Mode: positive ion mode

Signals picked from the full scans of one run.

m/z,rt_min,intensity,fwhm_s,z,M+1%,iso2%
146.983,16.24,9.3e1,75,-,-,-
461.377,16.24,9.2e1,8,-,-,-
363.281,16.24,5.8e1,5,-,-,-
716.530,16.24,4.7e1,9,-,-,-
472.472,16.24,3.7e1,8,-,-,-
511.486,16.25,1.3e2,5,-,-,-
635.604,16.25,1.1e2,13,-,-,-
527.421,16.25,1.1e2,12,-,-,-
468.364,16.25,9.3e1,5,-,-,-
611.613,16.25,7.8e1,9,-,-,-
427.381,16.25,5.8e1,10,-,-,-
624.621,16.26,1.4e2,10,-,-,-
633.150,16.26,1.4e2,4,-,-,-
584.498,16.26,1.3e2,6,-,-,-
511.491,16.26,1.2e2,17,-,-,-
633.594,16.26,1.1e2,20,-,-,-
664.644,16.26,1.1e2,4,-,-,-
517.433,16.26,1.1e2,6,-,-,-
682.594,16.26,8.3e1,4,-,-,-
574.412,16.26,7.9e1,6,-,-,-
700.636,16.26,7.5e1,4,-,-,-
668.606,16.26,7.4e1,3,-,-,-
434.363,16.26,6.8e1,7,-,-,-
555.439,16.26,6.5e1,4,-,-,-
217.105,16.26,5.5e1,16,-,-,-
428.407,16.26,4.5e1,10,-,-,-
509.473,16.27,1.4e2,8,-,-,-
626.552,16.27,1.4e2,9,-,-,-
479.422,16.27,1.2e2,19,-,-,-
593.144,16.27,7.0e1,3,-,-,-
649.609,16.28,9.6e1,3,-,-,-
641.551,16.28,8.4e1,7,-,-,-
597.589,16.28,8.1e1,3,-,-,-
421.343,16.28,7.3e1,5,-,-,-
313.234,16.28,5.8e1,6,-,-,-
635.410,16.28,3.6e1,6,-,-,-
543.443,16.29,1.1e2,7,-,-,-
499.398,16.29,8.4e1,6,-,-,-
698.430,16.29,7.3e1,3,-,-,-
368.305,16.29,5.6e1,15,-,-,-
